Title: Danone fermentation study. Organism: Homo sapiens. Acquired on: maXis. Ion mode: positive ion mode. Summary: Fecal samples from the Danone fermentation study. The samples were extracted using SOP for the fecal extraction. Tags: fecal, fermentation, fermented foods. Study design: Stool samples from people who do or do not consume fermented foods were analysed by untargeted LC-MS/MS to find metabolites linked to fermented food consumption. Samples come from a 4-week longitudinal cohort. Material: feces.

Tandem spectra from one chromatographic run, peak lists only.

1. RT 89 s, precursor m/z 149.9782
84.9555/14%;89.0566/14%;91.0214/9%;91.0498/13%;95.0474/7%;99.0012/10%;104.0043/13%;105.0321/56%;106.0362/7%;115.0035/9%;123.0835/15%;131.9774/10%;135.0515/41%;147.0479/8%;149.9757/100%

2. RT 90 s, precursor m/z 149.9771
77.0367/14%;87.0439/7%;105.0309/64%;107.0373/16%;107.0832/6%;123.0622/6%;128.0148/7%;131.8985/7%;138.9524/5%;146.0324/9%;149.9772/100%

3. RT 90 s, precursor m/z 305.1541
121.0199/11%;137.0576/7%;138.0607/9%;140.0398/5%;147.0352/5%;153.0005/5%;153.0498/5%;166.0580/8%;167.0667/8%;192.0389/5%;193.0092/6%;195.0089/6%;215.0219/5%;215.0740/5%;217.1599/10%;223.0591/7%;223.1284/5%;240.0618/7%;253.1500/6%;263.0208/7%;266.9034/8%;273.1114/7%;273.1605/7%;284.0318/5%;285.0611/6%;303.1349/5%;305.1555/100%

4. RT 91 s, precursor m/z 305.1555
106.0346/7%;106.9991/9%;150.9843/7%;151.0419/6%;160.9873/5%;177.0541/5%;180.0057/7%;187.0567/6%;197.0091/9%;205.0783/6%;216.9741/7%;224.0609/5%;232.0659/7%;244.0971/7%;249.0404/7%;266.1148/7%;267.1456/5%;283.0353/6%;295.0747/11%;298.0085/10%;299.8977/6%;305.1552/100%

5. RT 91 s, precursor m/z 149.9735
103.9991/10%;105.0328/100%;106.0349/9%;106.9759/8%;108.9852/7%;122.0216/6%;128.0224/11%;131.0355/8%;131.0864/10%;132.0027/9%;133.0991/8%;135.1022/11%;143.0365/11%;149.9759/62%

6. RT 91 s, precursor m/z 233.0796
83.0467/7%;83.0771/11%;105.0330/11%;163.0772/15%;165.0261/7%;179.0004/10%;181.0350/7%;196.9817/7%;206.9908/6%;209.9406/5%;217.1092/7%;229.0430/10%;233.0760/100%

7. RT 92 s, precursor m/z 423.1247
119.0494/7%;122.0333/9%;123.0417/31%;139.0399/51%;140.0426/12%;141.0388/7%;147.0263/9%;147.0456/11%;148.0479/7%;149.0572/7%;153.0521/6%;164.1042/9%;165.0527/30%;172.9511/8%;207.0650/16%;221.0776/8%;223.0913/25%;225.1089/29%;243.1387/11%;269.0839/7%;273.0646/14%;275.0729/7%;276.0355/8%;291.0885/100%;292.0734/13%;337.2090/7%;370.8491/10%;380.8484/7%

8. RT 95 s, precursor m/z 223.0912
105.0352/5%;113.9869/2%;141.0571/2%;146.0692/2%;151.0652/2%;156.9783/2%;182.9039/3%;195.1205/2%;197.0125/2%;201.0409/2%;201.9835/3%;213.9779/3%;215.0149/2%;216.9740/2%;221.0359/2%;223.0937/100%

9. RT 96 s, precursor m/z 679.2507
126.0556/3%;149.0246/3%;178.9987/3%;196.9175/3%;259.0175/2%;291.0840/2%;300.8007/3%;330.7850/3%;337.1050/54%;338.1124/8%;365.0687/6%;365.1353/100%;365.1888/2%;366.1383/25%;367.1385/7%;369.9962/3%;423.9347/3%;438.5131/3%;468.1646/2%;479.4202/3%;517.0960/3%;528.9189/2%;534.1633/2%;537.5176/2%;539.0637/3%;559.5344/3%;655.7151/2%;676.9609/2%

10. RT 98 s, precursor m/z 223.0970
105.0346/56%;127.0752/56%;149.1002/76%;164.9787/68%;176.9846/49%;195.0561/100%;201.0455/71%;201.9315/68%;207.1014/78%

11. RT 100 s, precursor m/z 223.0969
84.9583/65%;97.0638/94%;105.0312/62%;113.9608/62%;123.1157/82%;145.1011/97%;149.0197/100%;155.9618/62%;163.0655/50%;176.0059/85%;194.0820/76%;201.9986/71%;202.0643/47%;206.0885/85%;213.0798/88%

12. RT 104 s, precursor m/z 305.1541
111.0453/4%;120.0153/5%;137.0623/13%;138.0971/3%;139.0399/5%;141.0735/3%;153.0613/5%;158.0596/4%;166.0140/5%;175.1121/4%;176.0945/7%;181.0622/4%;186.9666/3%;195.1344/3%;214.9647/4%;215.0223/4%;231.0402/4%;234.9192/4%;235.0390/3%;237.8821/4%;242.8832/8%;257.0681/5%;273.1117/4%;277.0894/3%;285.1214/3%;289.0748/8%;289.2705/3%;305.1569/100%

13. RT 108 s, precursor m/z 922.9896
175.9886/8%;212.9116/5%;228.9086/5%;229.9205/10%;236.9611/6%;245.9357/9%;247.9313/34%;248.9142/7%;249.9303/6%;250.9140/7%;299.9290/9%;319.9315/15%;321.9296/21%;339.9350/6%;341.9348/7%;342.9175/8%;431.9457/8%;433.9429/10%;453.9504/22%;543.9644/7%;545.9553/14%;565.9613/34%;657.9694/9%;677.9772/65%;678.9706/12%;789.9904/100%;790.9916/16%;807.9956/7%

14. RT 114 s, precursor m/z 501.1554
137.0591/34%;149.0608/8%;171.0661/7%;210.1437/7%;217.0820/8%;242.1395/10%;257.1727/7%;264.0010/11%;281.0363/6%;285.1577/9%;296.9961/8%;298.8894/9%;301.0842/22%;303.1231/12%;317.0853/13%;334.0965/9%;355.1711/8%;365.1389/6%;397.1577/9%;419.0679/12%;428.1070/12%;435.0205/9%;455.2734/7%;480.8466/13%;489.2573/12%;498.7643/13%;499.1690/10%;501.1605/100%

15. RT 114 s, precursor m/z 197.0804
95.0483/14%;105.0317/22%;111.0449/7%;125.0558/19%;135.0765/7%;136.9310/9%;149.0616/6%;151.0390/61%;152.0427/10%;153.0853/13%;172.9509/5%;173.0036/7%;173.1148/9%;174.9985/5%;179.0054/6%;179.0681/20%;188.9315/10%;194.0799/5%;195.0068/7%;197.0786/100%

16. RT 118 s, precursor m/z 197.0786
77.0349/3%;93.0754/6%;95.0824/4%;105.0318/6%;115.9824/7%;125.0574/14%;126.0601/6%;131.9499/4%;136.0760/4%;142.9632/3%;149.0596/10%;151.0117/7%;151.0393/32%;152.0396/8%;152.0772/8%;153.9916/4%;154.9024/7%;156.0438/4%;161.1249/5%;163.0753/4%;168.0683/4%;174.9720/9%;179.0738/28%;179.1051/19%;180.0810/6%;184.9985/4%;195.0673/4%;197.0794/100%

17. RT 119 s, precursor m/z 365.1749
121.0650/7%;127.0735/7%;141.0525/8%;147.0302/9%;154.0581/7%;163.0773/7%;165.0681/10%;167.0545/12%;168.0964/9%;169.0889/8%;170.9953/9%;179.0700/14%;209.0190/9%;213.0449/7%;230.9620/10%;252.1221/8%;253.0738/7%;253.9029/7%;267.0535/8%;268.0646/12%;284.0202/7%;313.0964/9%;319.1108/8%;321.1774/7%;323.8340/8%;347.1734/50%;363.1602/29%;365.1742/100%

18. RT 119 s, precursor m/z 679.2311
123.0362/3%;165.0791/3%;185.0133/3%;202.0980/4%;210.9517/3%;214.0136/3%;235.0150/3%;287.0213/4%;299.0544/3%;317.1335/3%;337.1059/60%;338.1123/11%;338.3848/5%;339.0954/3%;343.1293/4%;355.1805/3%;365.0960/11%;365.1349/100%;365.2515/3%;366.1400/34%;391.8579/8%;401.0605/5%;422.1415/4%;440.1381/4%;479.9764/4%;490.1403/3%;523.5473/4%;528.0768/5%

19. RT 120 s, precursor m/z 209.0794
105.0318/5%;112.9896/3%;117.0361/4%;117.0915/4%;135.0730/3%;140.0359/6%;144.9733/3%;148.0681/4%;148.9700/5%;149.0365/3%;149.0602/12%;149.1037/3%;153.0573/4%;162.0065/3%;170.0599/9%;173.1183/3%;179.0233/3%;179.9979/4%;185.0518/4%;187.1103/4%;191.0705/3%;192.0706/3%;194.0501/3%;194.0929/4%;194.9446/4%;205.1411/4%;209.0770/100%

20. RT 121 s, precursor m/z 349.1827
86.0294/3%;105.0330/8%;106.0362/3%;139.0369/3%;146.0526/3%;151.0305/6%;151.0969/3%;153.0545/9%;163.0734/4%;165.0647/3%;168.9788/3%;179.0082/6%;185.0788/17%;186.0797/4%;201.0623/3%;217.0661/4%;218.8429/3%;223.9109/3%;235.0641/3%;254.0645/3%;268.0771/4%;277.0589/5%;282.0634/3%;283.0222/3%;292.1581/4%;313.0311/3%;331.0424/4%;349.1826/100%

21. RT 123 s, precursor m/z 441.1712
123.9898/8%;145.0464/6%;145.0628/6%;162.0641/6%;187.0736/5%;194.0508/5%;200.0374/7%;200.0649/6%;201.1247/6%;210.0894/6%;229.0138/5%;233.0302/7%;238.0641/6%;239.0343/7%;242.1457/5%;243.9759/6%;244.9729/7%;257.9649/6%;259.0707/11%;261.0636/6%;320.8497/6%;325.2473/5%;338.1086/6%;355.7877/6%;371.0815/8%;410.1609/5%;439.1226/8%;441.1714/100%

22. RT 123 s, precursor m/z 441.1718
91.0382/9%;126.0459/8%;149.0551/7%;151.0338/8%;153.0504/6%;177.9947/11%;181.0374/6%;183.0281/7%;186.0997/7%;189.0497/7%;209.0368/6%;213.0691/8%;223.0959/6%;239.0656/8%;251.0142/8%;272.1645/13%;274.9029/6%;296.0164/7%;296.0419/10%;315.0881/16%;324.8860/10%;334.0658/10%;337.1089/9%;337.1323/7%;366.1288/8%;367.0432/7%;395.1378/12%;441.1735/100%

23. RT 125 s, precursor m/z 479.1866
105.0454/5%;119.0502/5%;120.0606/5%;133.0483/13%;141.0890/5%;167.0699/8%;169.0473/10%;179.0314/7%;182.0573/7%;185.0778/23%;198.0483/6%;209.0795/31%;210.0844/5%;227.0603/7%;227.0885/8%;235.0909/6%;251.0957/6%;251.1258/100%;252.1257/11%;263.0854/10%;281.1054/15%;285.8801/9%;303.0829/6%;314.1044/6%;317.1172/13%;334.1121/8%;340.9825/7%;477.1129/6%

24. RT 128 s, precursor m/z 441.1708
127.0833/7%;133.0593/6%;134.0397/10%;183.0313/7%;183.1094/8%;217.0476/8%;224.1569/7%;227.1285/8%;229.0736/9%;230.0535/6%;233.0685/8%;239.1739/8%;251.1321/10%;255.0864/8%;256.0349/13%;300.0930/9%;332.1007/14%;333.1383/15%;338.1142/7%;339.0529/8%;347.0324/8%;375.1432/8%;389.1920/8%;396.1276/10%;400.0951/9%;423.1175/10%;434.9598/8%;441.1709/100%

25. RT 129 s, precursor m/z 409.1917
86.0961/17%;129.0711/14%;154.0721/12%;167.0337/10%;175.0725/10%;192.1076/16%;201.0248/13%;202.1305/9%;207.0937/13%;229.0783/9%;229.1065/19%;256.0851/9%;264.0939/11%;285.0590/13%;290.0103/16%;290.1271/13%;309.1219/17%;322.2625/10%;345.2205/11%;365.1454/9%;366.9313/10%;374.1758/13%;389.6859/10%;391.1247/10%;391.1906/100%;393.2267/17%;400.0469/13%;407.2148/14%

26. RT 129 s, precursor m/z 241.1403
98.0941/5%;113.0581/6%;127.0005/4%;134.0287/5%;136.0518/7%;145.0143/7%;145.0669/4%;155.0019/6%;176.0923/6%;180.9792/4%;181.1188/3%;182.0931/6%;183.0267/5%;194.0739/4%;194.1109/4%;195.0075/4%;195.1465/4%;196.1391/7%;197.0138/5%;216.0798/4%;223.1286/4%;238.1263/3%;241.1423/100%

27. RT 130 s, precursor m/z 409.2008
86.0945/7%;149.1310/7%;163.0486/6%;163.0822/8%;167.0816/8%;185.0765/9%;197.1156/6%;218.1012/7%;219.0601/6%;223.0891/6%;232.9938/6%;234.1225/6%;242.1456/8%;243.0710/7%;251.0336/6%;261.1379/6%;277.0937/9%;297.0777/6%;303.0789/7%;334.2083/7%;337.1837/7%;345.7859/7%;346.1271/6%;391.1267/6%;391.1935/22%;407.1846/10%;407.4688/9%;409.2028/100%

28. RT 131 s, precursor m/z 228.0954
84.9607/7%;107.0869/8%;138.0297/10%;140.0479/26%;141.0370/10%;149.0587/15%;149.1295/8%;150.0603/10%;151.1104/13%;153.0919/11%;155.0691/53%;167.0286/7%;167.0676/14%;171.0695/7%;174.1293/7%;179.0687/9%;181.0227/7%;181.0488/100%;191.1407/10%;195.0935/10%;199.1482/7%;202.9721/7%;204.9393/8%;209.0371/8%;209.0795/35%;210.0899/10%;211.1315/14%;228.0976/8%

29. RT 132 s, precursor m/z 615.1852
123.0416/4%;141.0916/2%;146.0638/2%;166.0653/4%;181.0617/3%;209.0755/3%;229.8937/3%;240.0642/2%;261.0622/3%;279.0859/2%;301.0760/13%;335.0926/3%;336.2063/2%;336.9153/3%;337.1039/100%;338.0286/2%;338.1041/13%;338.6522/3%;339.1113/5%;339.1779/3%;375.1577/3%;386.1212/3%;390.1002/2%;407.0307/3%;454.2522/3%;483.2858/3%;607.9627/2%;612.1752/3%

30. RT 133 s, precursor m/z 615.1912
188.1373/2%;217.1097/2%;287.8628/2%;292.0726/3%;299.1349/2%;301.0717/26%;302.0852/3%;336.1887/2%;337.0074/2%;337.1040/100%;338.1110/20%;467.2526/2%;477.9480/3%;542.6176/2%;575.0328/3%
